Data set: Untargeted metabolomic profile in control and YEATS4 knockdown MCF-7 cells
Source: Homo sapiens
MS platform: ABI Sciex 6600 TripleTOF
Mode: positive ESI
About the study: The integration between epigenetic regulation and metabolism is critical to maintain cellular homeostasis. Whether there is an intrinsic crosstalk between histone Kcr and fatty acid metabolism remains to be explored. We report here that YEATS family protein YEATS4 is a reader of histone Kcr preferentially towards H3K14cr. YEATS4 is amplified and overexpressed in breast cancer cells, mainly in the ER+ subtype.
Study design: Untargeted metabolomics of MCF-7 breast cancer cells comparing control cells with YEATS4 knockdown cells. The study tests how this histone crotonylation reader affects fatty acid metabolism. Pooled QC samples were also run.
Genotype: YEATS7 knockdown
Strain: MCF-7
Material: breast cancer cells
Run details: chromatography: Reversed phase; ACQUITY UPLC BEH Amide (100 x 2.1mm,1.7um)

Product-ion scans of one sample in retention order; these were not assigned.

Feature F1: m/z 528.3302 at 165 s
m/z & rel_int (%) \\
387.293 & 100 \\
361.280 & 45 \\
136.062 & 13 \\
81.072 & 9 \\
91.054 & 9 \\
119.090 & 9 \\
133.103 & 9 \\
203.182 & 9 \\
216.068 & 9 \\
121.112 & 4 \\
129.061 & 4 \\
135.123 & 4 \\
173.024 & 4 \\
173.142 & 4 \\
175.143 & 4 \\
184.085 & 4 \\
187.145 & 4 \\
201.154 & 4 \\
213.163 & 4 \\
215.150 & 4 \\
245.200 & 4 \\
254.258 & 4 \\

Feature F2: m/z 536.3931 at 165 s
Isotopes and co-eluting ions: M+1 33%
m/z & rel_int (%) \\
184.079 & 100 \\
104.109 & 72 \\
536.397 & 68 \\
281.064 & 22 \\
518.379 & 12 \\
387.302 & 9 \\
341.030 & 6 \\
147.071 & 5 \\
415.055 & 5 \\

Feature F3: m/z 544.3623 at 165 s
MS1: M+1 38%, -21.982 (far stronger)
m/z & rel_int (%) \\
184.079 & 100 \\
544.365 & 31 \\
104.109 & 27 \\
536.397 & 6 \\
86.099 & 5 \\
526.345 & 5 \\
485.289 & 4 \\

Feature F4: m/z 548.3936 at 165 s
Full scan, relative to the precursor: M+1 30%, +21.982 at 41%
m/z & rel_int (%) \\
184.081 & 100 \\
548.389 & 77 \\
104.109 & 59 \\
530.386 & 19 \\
86.099 & 12 \\
544.352 & 10 \\
136.067 & 4 \\
485.270 & 4 \\

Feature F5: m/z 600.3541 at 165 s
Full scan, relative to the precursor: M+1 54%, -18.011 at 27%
m/z & rel_int (%) \\
262.062 & 100 \\
104.109 & 60 \\
184.072 & 52 \\
548.396 & 28 \\
582.414 & 17 \\
86.102 & 10 \\
185.086 & 7 \\
288.060 & 7 \\
362.093 & 7 \\
530.379 & 7 \\

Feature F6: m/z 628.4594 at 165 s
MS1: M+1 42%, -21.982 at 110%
m/z & rel_int (%) \\
628.456 & 100 \\
104.107 & 40 \\
184.081 & 36 \\
262.062 & 13 \\
600.353 & 9 \\
610.446 & 9 \\
362.109 & 7 \\
60.083 & 4 \\
582.428 & 4 \\
51.966 & 2 \\
55.943 & 2 \\
69.082 & 2 \\
99.057 & 2 \\
105.119 & 2 \\
182.092 & 2 \\
185.076 & 2 \\
229.100 & 2 \\
240.101 & 2 \\
244.039 & 2 \\
258.132 & 2 \\
307.189 & 2 \\
441.929 & 2 \\

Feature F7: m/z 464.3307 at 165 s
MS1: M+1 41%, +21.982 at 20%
m/z & rel_int (%) \\
464.335 & 100 \\
292.314 & 75 \\
310.328 & 75 \\
44.051 & 50 \\
394.948 & 50 \\
446.333 & 50 \\
111.115 & 25 \\
136.057 & 25 \\
185.137 & 25 \\
207.866 & 25 \\
215.849 & 25 \\
225.034 & 25 \\
240.099 & 25 \\
257.807 & 25 \\
295.318 & 25 \\
314.349 & 25 \\
328.325 & 25 \\
341.030 & 25 \\
343.037 & 25 \\
364.238 & 25 \\
383.285 & 25 \\
390.286 & 25 \\

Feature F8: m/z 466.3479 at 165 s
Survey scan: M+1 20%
m/z & rel_int (%) \\
466.354 & 100 \\
104.109 & 34 \\
240.103 & 9 \\
86.099 & 8 \\
184.078 & 8 \\
312.341 & 5 \\
181.030 & 5 \\
125.003 & 4 \\
136.066 & 3 \\
294.331 & 3 \\
166.065 & 2 \\
60.083 & 2 \\
97.106 & 2 \\
109.102 & 2 \\
223.141 & 2 \\
325.291 & 2 \\
384.681 & 2 \\
390.311 & 2 \\
448.337 & 2 \\

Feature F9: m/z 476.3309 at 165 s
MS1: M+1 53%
m/z & rel_int (%) \\
466.351 & 100 \\
104.111 & 14 \\
86.099 & 9 \\
136.067 & 9 \\
51.985 & 5 \\
81.984 & 5 \\
89.067 & 5 \\
99.964 & 5 \\
116.056 & 5 \\
124.999 & 5 \\
133.087 & 5 \\
181.034 & 5 \\
189.852 & 5 \\
214.773 & 5 \\
225.762 & 5 \\
231.987 & 5 \\
240.101 & 5 \\
246.222 & 5 \\
258.292 & 5 \\
261.328 & 5 \\
267.272 & 5 \\
284.107 & 5 \\

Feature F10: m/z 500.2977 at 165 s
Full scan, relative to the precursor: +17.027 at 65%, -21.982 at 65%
m/z & rel_int (%) \\
184.081 & 100 \\
359.269 & 51 \\
341.323 & 33 \\
95.089 & 20 \\
464.341 & 20 \\
79.057 & 13 \\
117.071 & 13 \\
119.092 & 13 \\
133.108 & 13 \\
163.122 & 13 \\
482.374 & 13 \\
44.049 & 7 \\
67.061 & 7 \\
69.072 & 7 \\
74.102 & 7 \\
81.077 & 7 \\
81.868 & 7 \\
91.057 & 7 \\
93.072 & 7 \\
107.087 & 7 \\
121.104 & 7 \\
125.002 & 7 \\

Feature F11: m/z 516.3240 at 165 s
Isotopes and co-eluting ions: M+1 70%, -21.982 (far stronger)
m/z & rel_int (%) \\
361.283 & 100 \\
457.254 & 71 \\
516.330 & 26 \\
146.989 & 20 \\
311.269 & 20 \\
86.098 & 13 \\
136.067 & 13 \\
372.907 & 13 \\
459.255 & 13 \\
61.066 & 7 \\
67.058 & 7 \\
78.956 & 7 \\
96.037 & 7 \\
105.071 & 7 \\
109.099 & 7 \\
114.896 & 7 \\
119.088 & 7 \\
126.828 & 7 \\
137.138 & 7 \\
143.023 & 7 \\
158.900 & 7 \\
164.012 & 7 \\

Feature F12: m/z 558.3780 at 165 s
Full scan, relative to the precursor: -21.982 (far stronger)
m/z & rel_int (%) \\
417.357 & 100 \\
184.079 & 67 \\
499.283 & 67 \\
44.933 & 33 \\
101.128 & 33 \\
136.061 & 33 \\
146.988 & 33 \\
186.075 & 33 \\
223.197 & 33 \\
231.192 & 33 \\
243.072 & 33 \\
257.099 & 33 \\
324.744 & 33 \\
326.755 & 33 \\
337.061 & 33 \\
345.242 & 33 \\
379.703 & 33 \\
384.384 & 33 \\
397.308 & 33 \\
427.011 & 33 \\
473.693 & 33 \\
520.358 & 33 \\

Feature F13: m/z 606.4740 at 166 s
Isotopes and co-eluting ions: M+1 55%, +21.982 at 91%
m/z & rel_int (%) \\
606.470 & 100 \\
184.079 & 35 \\
104.109 & 31 \\
588.477 & 11 \\
258.116 & 4 \\
303.760 & 4 \\
323.067 & 4 \\
431.483 & 4 \\
546.282 & 4 \\
548.304 & 4 \\
563.346 & 4 \\
185.068 & 2 \\
196.859 & 2 \\
200.228 & 2 \\
234.249 & 2 \\
235.291 & 2 \\
239.300 & 2 \\
250.123 & 2 \\
266.263 & 2 \\
268.054 & 2 \\
269.755 & 2 \\
274.058 & 2 \\

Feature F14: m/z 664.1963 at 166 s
m/z & rel_int (%) \\
608.417 & 100 \\
184.079 & 44 \\
552.352 & 36 \\
606.477 & 36 \\
546.282 & 27 \\
48.908 & 18 \\
102.087 & 18 \\
136.066 & 18 \\
431.182 & 18 \\
495.293 & 18 \\
511.131 & 18 \\
529.144 & 18 \\
551.368 & 18 \\
189.181 & 9 \\
190.123 & 9 \\
197.983 & 9 \\
198.189 & 9 \\
199.991 & 9 \\
204.792 & 9 \\
218.916 & 9 \\
222.954 & 9 \\
234.983 & 9 \\

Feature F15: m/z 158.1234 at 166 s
m/z & rel_int (%) \\
130.071 & 100 \\
103.055 & 54 \\
84.082 & 36 \\
41.042 & 18 \\
54.035 & 18 \\
58.065 & 18 \\
69.077 & 18 \\
77.043 & 18 \\
100.077 & 18 \\
109.046 & 18 \\
111.910 & 18 \\
112.123 & 18 \\
131.079 & 18 \\
156.118 & 18 \\
42.027 & 15 \\
43.060 & 15 \\
62.946 & 15 \\
64.032 & 15 \\
67.058 & 15 \\
112.918 & 15 \\
113.901 & 15 \\
115.060 & 15 \\

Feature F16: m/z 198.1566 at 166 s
m/z & rel_int (%) \\
74.933 & 100 \\
98.977 & 22 \\
69.073 & 11 \\
115.961 & 11 \\
169.992 & 11 \\
44.002 & 6 \\
44.973 & 6 \\
54.013 & 6 \\
55.056 & 6 \\
63.076 & 6 \\
67.054 & 6 \\
72.083 & 6 \\
93.082 & 6 \\
96.015 & 6 \\
97.064 & 6 \\
108.043 & 6 \\
114.090 & 6 \\
118.045 & 6 \\
130.067 & 6 \\
154.826 & 6 \\
47.931 & 5 \\
131.110 & 5 \\

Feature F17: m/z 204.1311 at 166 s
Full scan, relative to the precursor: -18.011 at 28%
m/z & rel_int (%) \\
86.097 & 100 \\
45.035 & 11 \\
44.050 & 6 \\
69.073 & 5 \\

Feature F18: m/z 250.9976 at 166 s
m/z & rel_int (%) \\
223.985 & 100 \\
196.973 & 44 \\
86.099 & 42 \\
59.050 & 11 \\
80.950 & 11 \\
250.994 & 11 \\
45.032 & 5 \\
69.075 & 5 \\
72.084 & 5 \\
83.056 & 5 \\
88.041 & 5 \\
95.090 & 5 \\
98.987 & 5 \\
106.985 & 5 \\
115.069 & 5 \\
119.064 & 5 \\
120.046 & 5 \\
133.020 & 5 \\
160.051 & 5 \\
185.158 & 5 \\
189.176 & 5 \\
192.167 & 5 \\

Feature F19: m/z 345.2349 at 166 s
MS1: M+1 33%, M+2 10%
m/z & rel_int (%) \\
210.192 & 100 \\
56.051 & 37 \\
282.205 & 28 \\
328.202 & 28 \\
55.055 & 19 \\
67.054 & 19 \\
95.088 & 19 \\
265.240 & 19 \\
267.134 & 19 \\
310.191 & 19 \\
327.217 & 19 \\
83.088 & 9 \\
100.042 & 9 \\
105.041 & 9 \\
107.091 & 9 \\
109.102 & 9 \\
113.045 & 9 \\
119.090 & 9 \\
121.103 & 9 \\
125.101 & 9 \\
127.057 & 9 \\
136.069 & 9 \\

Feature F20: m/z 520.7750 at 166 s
m/z & rel_int (%) \\
184.079 & 100 \\
86.097 & 20 \\
104.111 & 9 \\
185.080 & 7 \\
136.060 & 5 \\

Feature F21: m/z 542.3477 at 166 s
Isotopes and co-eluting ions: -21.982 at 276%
m/z & rel_int (%) \\
184.077 & 100 \\
542.346 & 15 \\
104.109 & 10 \\
407.153 & 8 \\
136.059 & 6 \\
524.344 & 6 \\

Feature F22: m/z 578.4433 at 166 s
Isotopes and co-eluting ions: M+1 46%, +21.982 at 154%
m/z & rel_int (%) \\
578.452 & 100 \\
184.079 & 85 \\
104.109 & 77 \\
560.433 & 17 \\
258.125 & 6 \\
395.380 & 6 \\
517.185 & 6 \\
542.336 & 6 \\

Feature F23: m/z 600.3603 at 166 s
m/z & rel_int (%) \\
262.059 & 100 \\
184.079 & 78 \\
104.106 & 58 \\
578.438 & 30 \\
86.100 & 19 \\
582.413 & 18 \\
339.306 & 8 \\
71.074 & 6 \\
115.071 & 6 \\
166.065 & 6 \\
186.081 & 6 \\
258.116 & 6 \\
308.787 & 6 \\
362.105 & 6 \\

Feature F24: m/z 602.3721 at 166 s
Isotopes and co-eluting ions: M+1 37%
m/z & rel_int (%) \\
262.059 & 100 \\
600.431 & 81 \\
104.109 & 28 \\
184.079 & 28 \\
264.054 & 21 \\
544.351 & 21 \\
117.053 & 14 \\
185.078 & 14 \\
263.061 & 14 \\
341.318 & 14 \\
582.437 & 14 \\
584.419 & 14 \\
59.074 & 7 \\
86.082 & 7 \\
109.955 & 7 \\
133.910 & 7 \\
174.933 & 7 \\
182.088 & 7 \\
186.071 & 7 \\
198.862 & 7 \\
221.958 & 7 \\
257.946 & 7 \\

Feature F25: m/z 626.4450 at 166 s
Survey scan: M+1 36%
m/z & rel_int (%) \\
626.445 & 100 \\
104.111 & 45 \\
184.079 & 35 \\
362.097 & 20 \\
608.433 & 12 \\
344.091 & 6 \\
602.385 & 5 \\
86.099 & 3 \\
166.070 & 3 \\
258.116 & 3 \\
262.059 & 3 \\
340.301 & 3 \\
363.114 & 3 \\
544.354 & 3 \\

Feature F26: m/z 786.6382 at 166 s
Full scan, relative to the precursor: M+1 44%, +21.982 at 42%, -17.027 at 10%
m/z & rel_int (%) \\
184.079 & 100 \\
626.456 & 52 \\
104.112 & 15 \\
344.081 & 15 \\
357.318 & 15 \\
608.423 & 15 \\
119.001 & 7 \\
142.100 & 7 \\
171.172 & 7 \\
185.066 & 7 \\
202.903 & 7 \\
220.207 & 7 \\
265.256 & 7 \\
293.959 & 7 \\
305.825 & 7 \\
306.708 & 7 \\
312.917 & 7 \\
328.982 & 7 \\
341.084 & 7 \\
361.878 & 7 \\
362.097 & 7 \\
380.700 & 7 \\

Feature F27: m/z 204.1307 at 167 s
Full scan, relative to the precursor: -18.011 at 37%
m/z & rel_int (%) \\
86.100 & 100 \\
69.071 & 7 \\

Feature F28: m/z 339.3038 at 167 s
m/z & rel_int (%) \\
69.070 & 100 \\
86.100 & 100 \\
83.090 & 60 \\
95.090 & 60 \\
55.058 & 40 \\
57.034 & 40 \\
97.102 & 40 \\
109.102 & 40 \\
121.107 & 40 \\
131.076 & 40 \\
158.098 & 40 \\
67.061 & 20 \\
71.086 & 20 \\
81.069 & 20 \\
82.060 & 20 \\
85.069 & 20 \\
93.072 & 20 \\
107.086 & 20 \\
111.087 & 20 \\
125.101 & 20 \\
135.124 & 20 \\
137.065 & 20 \\

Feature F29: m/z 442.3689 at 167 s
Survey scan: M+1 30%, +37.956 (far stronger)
m/z & rel_int (%) \\
85.030 & 100 \\
78.987 & 50 \\
47.002 & 25 \\
92.904 & 25 \\
95.089 & 25 \\
96.923 & 25 \\
98.877 & 25 \\
104.078 & 25 \\
144.852 & 25 \\
147.818 & 25 \\
188.159 & 25 \\
280.037 & 25 \\
313.044 & 25 \\
326.742 & 25 \\
347.824 & 25 \\
351.145 & 25 \\
366.992 & 25 \\
394.260 & 25 \\
267.973 & 21 \\
268.834 & 21 \\
271.912 & 21 \\
272.147 & 21 \\

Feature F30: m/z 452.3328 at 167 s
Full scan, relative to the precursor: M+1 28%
m/z & rel_int (%) \\
452.332 & 100 \\
104.109 & 48 \\
86.097 & 27 \\
240.116 & 11 \\
125.003 & 9 \\
184.075 & 9 \\
280.315 & 9 \\
44.050 & 4 \\
57.034 & 4 \\
136.060 & 4 \\
166.072 & 4 \\
181.043 & 4 \\
442.363 & 4 \\
60.082 & 2 \\
74.060 & 2 \\
77.051 & 2 \\
85.103 & 2 \\
97.103 & 2 \\
98.913 & 2 \\
133.066 & 2 \\
138.111 & 2 \\
157.078 & 2 \\

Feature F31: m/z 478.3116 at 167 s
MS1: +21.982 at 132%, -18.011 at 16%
m/z & rel_int (%) \\
337.290 & 100 \\
452.338 & 74 \\
44.050 & 15 \\
86.099 & 15 \\
104.112 & 15 \\
107.089 & 15 \\
181.030 & 15 \\
184.087 & 15 \\
240.105 & 15 \\
266.099 & 15 \\
419.274 & 15 \\
80.949 & 8 \\
97.099 & 8 \\
105.067 & 8 \\
125.149 & 8 \\
125.949 & 8 \\
136.062 & 8 \\
152.100 & 8 \\
166.915 & 8 \\
192.190 & 8 \\
239.248 & 8 \\
257.125 & 8 \\

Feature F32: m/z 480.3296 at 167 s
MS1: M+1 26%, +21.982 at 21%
m/z & rel_int (%) \\
339.303 & 100 \\

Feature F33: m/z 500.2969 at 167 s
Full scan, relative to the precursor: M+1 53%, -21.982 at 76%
m/z & rel_int (%) \\
339.301 & 100 \\
359.271 & 25 \\
480.357 & 8 \\

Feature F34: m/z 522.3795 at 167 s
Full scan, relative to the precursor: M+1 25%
m/z & rel_int (%) \\
184.079 & 100 \\
522.376 & 59 \\
104.111 & 51 \\
504.366 & 9 \\

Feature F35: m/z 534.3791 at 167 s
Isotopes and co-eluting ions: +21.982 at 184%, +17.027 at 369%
m/z & rel_int (%) \\
522.376 & 100 \\
184.079 & 63 \\
104.111 & 31 \\
504.363 & 16 \\

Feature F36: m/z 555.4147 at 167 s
m/z & rel_int (%) \\
184.081 & 100 \\
91.028 & 7 \\
414.316 & 7 \\
440.252 & 7 \\
532.562 & 7 \\

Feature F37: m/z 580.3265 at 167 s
m/z & rel_int (%) \\
104.112 & 100 \\
184.073 & 69 \\
522.370 & 25 \\
537.334 & 17 \\
544.351 & 17 \\
40.022 & 8 \\
43.949 & 8 \\
94.978 & 8 \\
96.925 & 8 \\
158.839 & 8 \\
159.918 & 8 \\
231.127 & 8 \\
231.792 & 8 \\
236.947 & 8 \\
240.110 & 8 \\
242.030 & 8 \\
275.960 & 8 \\
282.061 & 8 \\
285.807 & 8 \\
315.865 & 8 \\
333.758 & 8 \\
364.079 & 8 \\

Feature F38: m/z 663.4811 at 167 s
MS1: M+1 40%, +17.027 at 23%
m/z & rel_int (%) \\
663.478 & 100 \\
607.411 & 82 \\
551.348 & 48 \\
495.299 & 36 \\
580.346 & 24 \\
88.025 & 12 \\
102.005 & 12 \\
104.109 & 12 \\
113.013 & 12 \\
114.152 & 12 \\
161.097 & 12 \\
186.073 & 12 \\
197.826 & 12 \\
245.856 & 12 \\
264.109 & 12 \\
299.843 & 12 \\
313.300 & 12 \\
337.992 & 12 \\
351.134 & 12 \\
370.846 & 12 \\
372.087 & 12 \\
386.289 & 12 \\

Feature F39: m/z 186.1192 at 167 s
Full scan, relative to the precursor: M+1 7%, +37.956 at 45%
m/z & rel_int (%) \\
108.854 & 100 \\
68.986 & 50 \\
70.994 & 50 \\
71.105 & 50 \\
73.071 & 50 \\
81.049 & 50 \\
86.102 & 50 \\
90.859 & 50 \\
100.025 & 50 \\
131.155 & 50 \\
148.847 & 50 \\
157.189 & 50 \\
161.157 & 50 \\
163.178 & 50 \\
182.121 & 50 \\
127.929 & 43 \\
128.096 & 43 \\
128.937 & 43 \\
129.967 & 43 \\
132.058 & 43 \\
133.071 & 43 \\
134.886 & 43 \\

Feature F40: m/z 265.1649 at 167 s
m/z & rel_int (%) \\
120.086 & 100 \\
136.066 & 75 \\
223.986 & 47 \\
196.972 & 31 \\
103.054 & 15 \\
122.072 & 15 \\
159.089 & 15 \\
197.811 & 15 \\
42.071 & 8 \\
79.956 & 8 \\
82.020 & 8 \\
90.966 & 8 \\
111.057 & 8 \\
112.043 & 8 \\
114.038 & 8 \\
118.066 & 8 \\
135.025 & 8 \\
166.796 & 8 \\
169.211 & 8 \\
177.058 & 8 \\
194.949 & 8 \\
231.840 & 8 \\

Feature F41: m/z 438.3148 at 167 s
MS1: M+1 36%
m/z & rel_int (%) \\
266.297 & 100 \\
284.310 & 26 \\
438.318 & 26 \\
44.051 & 19 \\
402.102 & 13 \\
420.311 & 13 \\
41.049 & 6 \\
51.905 & 6 \\
57.966 & 6 \\
79.879 & 6 \\
86.009 & 6 \\
89.061 & 6 \\
96.927 & 6 \\
109.105 & 6 \\
120.091 & 6 \\
135.939 & 6 \\
136.062 & 6 \\
136.954 & 6 \\
145.030 & 6 \\
152.824 & 6 \\
155.012 & 6 \\
164.872 & 6 \\

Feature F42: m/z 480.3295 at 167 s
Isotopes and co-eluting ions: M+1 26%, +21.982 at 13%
m/z & rel_int (%) \\
339.301 & 100 \\

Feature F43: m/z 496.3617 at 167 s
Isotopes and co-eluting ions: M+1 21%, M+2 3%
m/z & rel_int (%) \\
184.079 & 100 \\
104.109 & 29 \\
496.361 & 21 \\
478.348 & 4 \\

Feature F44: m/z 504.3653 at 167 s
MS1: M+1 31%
m/z & rel_int (%) \\
184.081 & 100 \\
496.361 & 41 \\
104.109 & 29 \\
504.358 & 12 \\
478.345 & 10 \\

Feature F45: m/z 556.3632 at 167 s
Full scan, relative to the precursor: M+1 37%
m/z & rel_int (%) \\
184.079 & 100 \\
104.111 & 84 \\
510.379 & 81 \\
415.336 & 73 \\
492.361 & 24 \\
44.050 & 18 \\
86.104 & 9 \\
290.701 & 9 \\
538.375 & 9 \\
41.960 & 4 \\
81.074 & 4 \\
89.059 & 4 \\
91.057 & 4 \\
134.078 & 4 \\
136.062 & 4 \\
171.900 & 4 \\
181.039 & 4 \\
184.885 & 4 \\
185.095 & 4 \\
186.089 & 4 \\
220.020 & 4 \\
258.121 & 4 \\

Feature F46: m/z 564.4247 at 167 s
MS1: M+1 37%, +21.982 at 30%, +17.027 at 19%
m/z & rel_int (%) \\
564.417 & 100 \\
184.081 & 88 \\
104.111 & 60 \\
415.341 & 24 \\
546.400 & 24 \\
381.356 & 16 \\
44.056 & 8 \\
62.065 & 8 \\
96.926 & 8 \\
106.030 & 8 \\
120.996 & 8 \\
174.998 & 8 \\
179.044 & 8 \\
191.132 & 8 \\
228.939 & 8 \\
249.716 & 8 \\
250.795 & 8 \\
258.118 & 8 \\
266.093 & 8 \\
291.800 & 8 \\
328.748 & 8 \\
335.849 & 8 \\

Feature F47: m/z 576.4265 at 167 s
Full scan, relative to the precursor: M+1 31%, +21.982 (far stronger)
m/z & rel_int (%) \\
576.423 & 100 \\
104.108 & 75 \\
184.076 & 75 \\
564.414 & 45 \\
515.194 & 30 \\
60.020 & 15 \\
145.113 & 15 \\
161.131 & 15 \\
162.929 & 15 \\
165.973 & 15 \\
171.850 & 15 \\
180.930 & 15 \\
195.812 & 15 \\
262.060 & 15 \\
264.063 & 15 \\
264.207 & 15 \\
280.324 & 15 \\
295.857 & 15 \\
300.996 & 15 \\
319.066 & 15 \\
349.147 & 15 \\
382.845 & 15 \\

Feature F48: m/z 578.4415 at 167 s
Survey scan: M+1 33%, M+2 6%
m/z & rel_int (%) \\
578.443 & 100 \\
104.108 & 47 \\
184.081 & 32 \\
560.428 & 24 \\
515.191 & 6 \\
517.183 & 6 \\
535.314 & 6 \\
540.261 & 6 \\
576.427 & 6 \\
47.962 & 3 \\
60.083 & 3 \\
86.096 & 3 \\
131.091 & 3 \\
185.080 & 3 \\
202.861 & 3 \\
203.040 & 3 \\
225.199 & 3 \\
239.053 & 3 \\
241.962 & 3 \\
272.091 & 3 \\
275.979 & 3 \\
296.019 & 3 \\

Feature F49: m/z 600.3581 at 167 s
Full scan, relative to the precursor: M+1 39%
m/z & rel_int (%) \\
600.367 & 100 \\
262.057 & 45 \\
104.109 & 42 \\
184.081 & 27 \\
362.093 & 17 \\
582.411 & 11 \\
578.443 & 8 \\
182.081 & 7 \\
86.096 & 5 \\
185.082 & 5 \\
143.093 & 3 \\
202.979 & 3 \\
339.304 & 3 \\
344.092 & 3 \\
560.431 & 3 \\

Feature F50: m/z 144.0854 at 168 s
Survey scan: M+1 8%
m/z & rel_int (%) \\
115.059 & 100 \\
144.085 & 79 \\
117.073 & 74 \\
91.060 & 33 \\
127.056 & 29 \\
116.059 & 17 \\
70.070 & 11 \\
77.042 & 11 \\
89.047 & 11 \\
103.061 & 11 \\
128.059 & 11 \\
98.063 & 6 \\
129.045 & 6 \\
142.080 & 6 \\
45.940 & 5 \\
48.971 & 5 \\
50.016 & 5 \\
51.960 & 5 \\
52.935 & 5 \\
53.054 & 5 \\
54.038 & 5 \\
57.077 & 5 \\

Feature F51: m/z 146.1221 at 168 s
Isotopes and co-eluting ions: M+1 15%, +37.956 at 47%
m/z & rel_int (%) \\
87.046 & 100 \\
43.019 & 63 \\

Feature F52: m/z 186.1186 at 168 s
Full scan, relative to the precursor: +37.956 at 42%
m/z & rel_int (%) \\
87.046 & 100 \\
74.929 & 50 \\
86.100 & 50 \\
168.050 & 50 \\
43.021 & 25 \\
44.041 & 25 \\
57.043 & 25 \\
69.073 & 25 \\
112.046 & 25 \\
133.082 & 25 \\
141.048 & 25 \\
169.034 & 25 \\
71.016 & 21 \\
75.046 & 21 \\
77.040 & 21 \\
79.012 & 21 \\
116.100 & 21 \\
122.044 & 21 \\
123.137 & 21 \\
123.848 & 21 \\
127.072 & 21 \\
131.021 & 21 \\

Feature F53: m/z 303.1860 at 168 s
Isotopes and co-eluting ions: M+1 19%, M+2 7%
m/z & rel_int (%) \\
240.149 & 100 \\
182.162 & 55 \\
212.151 & 19 \\
258.161 & 19 \\
76.024 & 13 \\
79.054 & 13 \\
93.070 & 13 \\
97.016 & 13 \\
105.070 & 13 \\
135.118 & 13 \\
137.046 & 13 \\
145.108 & 13 \\
153.074 & 13 \\
163.115 & 13 \\
205.115 & 13 \\
206.163 & 13 \\
223.130 & 13 \\
257.175 & 13 \\
55.040 & 6 \\
56.053 & 6 \\
67.061 & 6 \\
69.072 & 6 \\

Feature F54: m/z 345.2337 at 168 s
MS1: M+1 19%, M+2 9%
m/z & rel_int (%) \\
210.190 & 100 \\
56.051 & 60 \\
282.193 & 60 \\
86.098 & 40 \\
182.161 & 40 \\
182.816 & 40 \\
240.151 & 40 \\
257.171 & 40 \\
265.238 & 40 \\
266.226 & 40 \\
283.176 & 40 \\
300.214 & 40 \\
303.182 & 40 \\
328.215 & 40 \\
50.051 & 20 \\
61.049 & 20 \\
81.073 & 20 \\
87.026 & 20 \\
90.042 & 20 \\
99.932 & 20 \\
102.060 & 20 \\
153.062 & 20 \\

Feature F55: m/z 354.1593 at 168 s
m/z & rel_int (%) \\
152.074 & 100 \\
150.062 & 61 \\
293.138 & 57 \\
225.097 & 35 \\
207.081 & 28 \\
292.153 & 28 \\
130.072 & 21 \\
163.090 & 21 \\
181.104 & 21 \\
275.125 & 21 \\
281.141 & 21 \\
134.062 & 14 \\
267.123 & 14 \\
69.011 & 7 \\
92.992 & 7 \\
123.069 & 7 \\
130.936 & 7 \\
131.076 & 7 \\
136.080 & 7 \\
158.077 & 7 \\
159.103 & 7 \\
161.067 & 7 \\

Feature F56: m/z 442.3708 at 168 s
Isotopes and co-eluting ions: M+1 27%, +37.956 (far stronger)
m/z & rel_int (%) \\
442.370 & 100 \\
85.029 & 44 \\
60.081 & 13 \\
136.067 & 13 \\
145.055 & 13 \\
82.941 & 7 \\
85.948 & 7 \\
96.922 & 7 \\
109.104 & 7 \\
109.926 & 7 \\
117.112 & 7 \\
150.062 & 7 \\
177.045 & 7 \\
181.092 & 7 \\
221.230 & 7 \\
239.244 & 7 \\
275.137 & 7 \\
281.139 & 7 \\
283.205 & 7 \\
293.131 & 7 \\
294.806 & 7 \\
326.738 & 7 \\

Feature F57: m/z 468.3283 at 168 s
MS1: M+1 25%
m/z & rel_int (%) \\
184.079 & 100 \\

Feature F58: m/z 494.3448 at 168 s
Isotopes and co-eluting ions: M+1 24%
m/z & rel_int (%) \\
184.079 & 100 \\
104.109 & 5 \\

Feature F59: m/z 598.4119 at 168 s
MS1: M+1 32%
m/z & rel_int (%) \\
184.078 & 100 \\
598.412 & 85 \\
104.112 & 39 \\
580.398 & 11 \\
494.343 & 6 \\

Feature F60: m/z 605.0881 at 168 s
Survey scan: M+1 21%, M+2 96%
m/z & rel_int (%) \\
598.409 & 100 \\
184.078 & 29 \\
104.111 & 12 \\
580.415 & 12 \\
41.908 & 6 \\
64.916 & 6 \\
122.078 & 6 \\
139.122 & 6 \\
156.837 & 6 \\
192.838 & 6 \\
229.077 & 6 \\
230.082 & 6 \\
252.270 & 6 \\
262.062 & 6 \\
284.849 & 6 \\
289.717 & 6 \\
301.911 & 6 \\
311.889 & 6 \\
334.167 & 6 \\
346.037 & 6 \\
361.093 & 6 \\
362.085 & 6 \\
